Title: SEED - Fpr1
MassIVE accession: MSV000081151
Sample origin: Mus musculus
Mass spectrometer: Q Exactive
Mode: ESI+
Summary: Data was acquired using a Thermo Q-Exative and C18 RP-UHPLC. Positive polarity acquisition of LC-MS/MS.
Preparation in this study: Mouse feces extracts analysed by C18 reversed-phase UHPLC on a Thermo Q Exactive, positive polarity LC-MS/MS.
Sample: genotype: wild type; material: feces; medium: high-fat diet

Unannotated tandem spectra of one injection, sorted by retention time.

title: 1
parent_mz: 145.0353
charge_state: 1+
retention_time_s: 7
mz: [84.960,97.008,102.970,120.981,121.966,122.019]
y: [100,5,22,8,15,61]

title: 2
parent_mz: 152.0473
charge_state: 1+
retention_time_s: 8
mz: [58.066,59.073,70.942,84.960,88.004,88.952,100.024,102.948,105.003,111.968,128.019,129.020,129.979,152.047]
y: [21,32,10,5,2,4,7,2,2,22,17,2,12,100]

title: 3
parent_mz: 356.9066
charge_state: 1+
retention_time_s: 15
mz: [90.977,96.922,106.951,159.051,177.061,214.007,220.067,220.934,221.071,229.980,231.001,287.939,288.920]
y: [91,5,100,4,9,12,37,55,5,18,9,11,24]

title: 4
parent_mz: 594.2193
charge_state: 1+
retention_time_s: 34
mz: [111.044,154.063,264.101,313.984,488.277]
y: [80,100,30,4,4]

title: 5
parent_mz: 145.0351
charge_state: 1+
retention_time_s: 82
mz: [72.081,84.960,97.008,102.970,120.981,121.966,122.019]
y: [5,100,6,21,9,11,83]

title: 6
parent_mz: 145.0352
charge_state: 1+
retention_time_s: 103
mz: [84.960,97.008,102.970,120.981,121.966,122.019]
y: [100,6,20,9,12,86]

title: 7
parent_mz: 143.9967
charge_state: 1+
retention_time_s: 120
mz: [56.965,70.013,79.018,84.960,88.023,102.970,120.024,120.981,121.966,122.019]
y: [5,5,39,100,18,21,8,8,5,22]

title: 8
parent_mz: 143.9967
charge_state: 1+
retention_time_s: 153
mz: [56.965,70.013,79.018,84.960,88.023,97.008,102.970,120.024,120.981,121.966,122.019]
y: [10,14,83,100,39,5,21,11,9,10,36]

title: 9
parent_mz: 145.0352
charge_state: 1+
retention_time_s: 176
mz: [62.929,81.014,84.960,97.008,102.970,118.065,120.981,121.966,122.019]
y: [6,6,48,7,11,11,4,28,100]

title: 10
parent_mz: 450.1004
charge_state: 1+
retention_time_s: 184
mz: [70.065,72.081,180.102,182.081,222.043,224.060,240.055,325.140,329.116,347.128,348.132,365.139,409.074,427.084]
y: [4,11,6,5,6,5,26,12,31,100,5,24,12,59]

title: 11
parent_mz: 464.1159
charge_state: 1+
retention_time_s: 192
mz: [236.060,254.070,341.117,359.128,360.129,377.139,441.100]
y: [8,12,15,100,9,24,5]

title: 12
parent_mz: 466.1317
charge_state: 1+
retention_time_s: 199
mz: [86.096,236.059,254.070,343.133,361.144,362.148,379.154,415.200]
y: [5,21,34,31,100,10,35,5]

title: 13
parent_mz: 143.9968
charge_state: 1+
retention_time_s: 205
mz: [56.965,70.013,79.018,84.960,88.023,102.970,121.966,122.019]
y: [8,16,100,27,48,6,9,15]

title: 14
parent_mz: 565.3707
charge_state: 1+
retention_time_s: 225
mz: [133.169,140.068,186.020,188.059,379.249,565.373]
y: [2,3,2,3,4,100]

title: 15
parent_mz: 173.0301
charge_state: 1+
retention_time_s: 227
mz: [87.044,99.003,122.019,130.966,132.004,148.977,149.940,150.014]
y: [11,9,61,6,22,11,6,100]

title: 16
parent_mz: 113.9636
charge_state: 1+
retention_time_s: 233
mz: [62.024,71.029,71.940,72.937,80.035,90.948,91.001,96.081,108.958,113.964]
y: [5,100,5,51,18,24,6,7,4,8]

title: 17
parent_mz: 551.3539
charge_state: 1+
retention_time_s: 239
mz: [60.042,93.070,95.086,107.086,109.857,130.147,140.068,196.231,397.216,401.306,437.850,533.341,551.355]
y: [3,3,4,5,3,3,4,3,3,4,4,5,100]

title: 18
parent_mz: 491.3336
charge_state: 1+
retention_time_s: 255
mz: [93.070,95.085,107.086,121.101,133.101,140.068,145.102,147.117,180.101,224.994,300.876,409.176,473.166,491.333]
y: [9,10,6,7,11,11,6,9,11,5,5,6,6,100]

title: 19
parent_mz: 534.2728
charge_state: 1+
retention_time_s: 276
mz: [140.068,429.230,447.242,448.247,465.252,466.254,483.262,493.247,511.257]
y: [19,13,46,9,100,9,9,10,15]

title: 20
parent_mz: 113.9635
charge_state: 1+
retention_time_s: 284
mz: [62.024,71.029,72.937,80.035,90.948,91.001,96.081]
y: [5,100,25,20,12,6,7]

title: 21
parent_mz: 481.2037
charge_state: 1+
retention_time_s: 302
mz: [75.026,317.178,335.189,336.193,353.200]
y: [14,37,100,9,19]

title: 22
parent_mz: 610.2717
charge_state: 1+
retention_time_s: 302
mz: [123.083,132.050,385.461,453.268,471.278,472.277,488.290,489.287,569.242]
y: [4,4,4,18,100,9,5,28,39]

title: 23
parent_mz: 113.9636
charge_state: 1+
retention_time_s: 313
mz: [62.024,71.029,72.937,80.035,90.948,91.001]
y: [5,100,22,18,9,8]

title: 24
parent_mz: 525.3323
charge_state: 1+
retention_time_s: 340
mz: [166.087,217.159,235.169,291.171,400.248,401.251]
y: [12,14,13,6,100,7]

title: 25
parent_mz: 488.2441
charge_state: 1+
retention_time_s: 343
mz: [407.166,409.183,411.198,412.200,427.193,428.211,429.209,430.211,447.219,452.225,465.229]
y: [4,16,100,16,13,4,84,12,14,4,4]

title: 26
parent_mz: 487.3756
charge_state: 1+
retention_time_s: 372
mz: [85.029,90.977,98.127,281.255,403.429,419.179,437.681,487.378]
y: [3,5,3,3,3,12,3,100]

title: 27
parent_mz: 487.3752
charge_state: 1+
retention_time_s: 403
mz: [323.257,401.163,487.379]
y: [1,1,100]

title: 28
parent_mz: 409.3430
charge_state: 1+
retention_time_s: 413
mz: [70.065,306.279,391.333]
y: [100,12,16]

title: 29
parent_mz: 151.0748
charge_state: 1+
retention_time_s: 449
mz: [77.999,78.999,87.004,88.004,96.009,97.010,98.013,111.020,113.964,115.964,131.974,133.975,138.980,151.076]
y: [7,6,83,100,6,57,5,18,23,19,13,13,10,8]

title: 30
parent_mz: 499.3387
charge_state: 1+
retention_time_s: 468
mz: [90.977,140.069,158.964,205.994,226.952,391.951,437.166,499.338]
y: [21,2,12,2,11,2,2,100]

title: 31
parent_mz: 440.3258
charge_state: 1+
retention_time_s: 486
mz: [90.977,158.034,158.964,199.073,305.280,399.210,440.326]
y: [3,17,1,2,8,1,100]

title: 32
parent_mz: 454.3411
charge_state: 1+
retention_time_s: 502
mz: [57.070,80.948,82.945,90.977,107.967,118.115,172.049,213.089,277.180,305.282,332.117,454.342]
y: [1,2,1,1,1,1,12,1,1,9,1,100]

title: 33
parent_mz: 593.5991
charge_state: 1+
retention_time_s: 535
mz: [184.889,252.876,309.325,310.309,311.313,327.335]
y: [6,6,34,100,5,31]
